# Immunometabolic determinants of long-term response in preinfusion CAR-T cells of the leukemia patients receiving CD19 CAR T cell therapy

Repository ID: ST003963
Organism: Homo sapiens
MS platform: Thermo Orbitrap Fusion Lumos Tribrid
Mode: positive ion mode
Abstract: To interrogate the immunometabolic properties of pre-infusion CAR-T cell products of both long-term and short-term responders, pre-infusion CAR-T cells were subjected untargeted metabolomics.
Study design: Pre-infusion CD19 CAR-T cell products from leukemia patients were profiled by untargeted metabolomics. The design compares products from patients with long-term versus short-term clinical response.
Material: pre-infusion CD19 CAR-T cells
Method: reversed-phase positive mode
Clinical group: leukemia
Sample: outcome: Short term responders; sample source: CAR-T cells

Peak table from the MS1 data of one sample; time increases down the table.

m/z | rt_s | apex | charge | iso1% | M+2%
158.9219 | 58 | 1.1e6 | - | - | -
148.0040 | 58 | 7.6e5 | - | - | -
358.8216 | 59 | 6.8e5 | - | - | -
660.6616 | 59 | 5.7e5 | - | - | -
438.7799 | 59 | 5.0e5 | - | - | -
462.8065 | 60 | 1.2e6 | - | - | -
278.8809 | 60 | 8.9e5 | - | - | -
582.7652 | 60 | 6.8e5 | - | - | -
520.7649 | 60 | 6.8e5 | - | - | -
126.0219 | 60 | 5.8e5 | - | - | -
244.8964 | 60 | 4.9e5 | - | - | -
300.8629 | 60 | 4.9e5 | - | - | -
420.8219 | 60 | 3.8e5 | - | - | -
289.9449 | 60 | 3.4e5 | - | - | -
506.7700 | 60 | 3.3e5 | - | - | -
115.0753 | 60 | 3.2e5 | - | - | -
131.1178 | 60 | 1.4e6 | - | - | -
524.8064 | 60 | 1.0e6 | - | - | -
120.9661 | 60 | 8.0e5 | - | - | -
644.7655 | 60 | 7.6e5 | - | - | -
214.0063 | 60 | 5.2e5 | - | - | -
786.7056 | 60 | 4.6e5 | - | - | -
105.1103 | 60 | 4.1e5 | - | - | -
546.7886 | 60 | 3.7e5 | - | - | -
360.8840 | 60 | 3.5e5 | - | - | -
192.0244 | 61 | 1.4e6 | - | - | -
742.7423 | 61 | 1.3e6 | - | - | -
113.0344 | 61 | 8.6e5 | - | - | -
480.8427 | 61 | 7.0e5 | - | - | -
240.9251 | 61 | 6.8e5 | - | - | -
398.8397 | 61 | 6.8e5 | - | - | -
862.7005 | 61 | 6.7e5 | - | - | -
764.7238 | 61 | 6.3e5 | - | - | -
280.0921 | 61 | 6.1e5 | - | - | -
209.0727 | 61 | 5.7e5 | - | - | -
311.9834 | 61 | 5.6e5 | - | - | -
518.7986 | 61 | 4.7e5 | - | - | -
333.9651 | 61 | 4.5e5 | - | - | -
982.6588 | 61 | 3.7e5 | - | - | -
884.6829 | 61 | 3.6e5 | - | - | -
152.0318 | 61 | 2.6e5 | - | - | -
290.0012 | 61 | 2.6e5 | - | - | -
840.7182 | 61 | 2.5e5 | - | - | -
698.7784 | 61 | 2.4e5 | - | - | -
758.7154 | 61 | 2.4e5 | - | - | -
400.0508 | 61 | 1.7e5 | - | - | -
1024.8564 | 61 | 1.6e5 | - | - | -
520.9965 | 61 | 1.5e5 | - | - | -
461.0411 | 61 | 1.2e6 | 1 | 15 | 34
600.8015 | 61 | 1.0e6 | - | - | -
580.9998 | 61 | 6.0e5 | - | - | -
325.0271 | 61 | 5.3e5 | - | - | -
1002.8749 | 61 | 4.8e5 | - | - | -
720.7599 | 61 | 4.1e5 | - | - | -
137.0594 | 61 | 4.0e5 | - | - | -
664.9818 | 61 | 4.0e5 | - | - | -
638.7572 | 61 | 3.8e5 | - | - | -
784.9407 | 61 | 3.8e5 | - | - | -
904.8987 | 61 | 2.7e5 | - | - | -
818.7369 | 61 | 2.3e5 | - | - | -
960.6771 | 61 | 2.0e5 | - | - | -
582.9973 | 61 | 2.0e5 | - | - | -
444.9863 | 61 | 2.0e5 | - | - | -
1122.8343 | 61 | 1.9e5 | - | - | -
409.9606 | 61 | 1.9e5 | - | - | -
102.0549 | 61 | 1.9e5 | - | - | -
878.6734 | 61 | 1.7e5 | - | - | -
578.8194 | 61 | 1.7e5 | - | - | -
594.1584 | 61 | 1.5e5 | - | - | -
882.9171 | 62 | 9.0e5 | - | - | -
621.0179 | 62 | 8.2e5 | - | - | -
419.0564 | 62 | 8.2e5 | - | - | -
165.0757 | 62 | 8.2e5 | - | - | -
860.9347 | 62 | 6.2e5 | - | - | -
183.0864 | 62 | 5.8e5 | - | - | -
178.2857 | 62 | 5.5e5 | - | - | -
539.0152 | 62 | 5.1e5 | - | - | -
196.9611 | 62 | 3.8e5 | - | - | -
129.0546 | 62 | 3.7e5 | - | - | -
147.0652 | 62 | 3.6e5 | - | - | -
658.9741 | 62 | 3.6e5 | - | - | -
111.0440 | 62 | 3.6e5 | - | - | -
740.9771 | 62 | 3.0e5 | - | - | -
517.0323 | 62 | 2.8e5 | - | - | -
221.0422 | 62 | 2.3e5 | - | - | -
117.0655 | 62 | 2.0e5 | - | - | -
1100.8501 | 62 | 1.7e5 | - | - | -
616.7743 | 62 | 1.5e5 | - | - | -
133.0494 | 63 | 1.0e6 | - | - | -
506.1716 | 63 | 7.5e5 | - | - | -
125.0233 | 63 | 6.9e5 | - | - | -
761.1931 | 63 | 6.5e5 | - | - | -
783.1752 | 63 | 6.0e5 | - | - | -
197.1536 | 63 | 5.9e5 | - | - | -
132.0655 | 63 | 5.2e5 | - | - | -
195.1380 | 63 | 5.0e5 | - | - | -
903.1330 | 63 | 4.8e5 | - | - | -
739.2114 | 63 | 4.4e5 | - | - | -
153.0910 | 63 | 4.4e5 | - | - | -
141.0910 | 63 | 4.3e5 | - | - | -
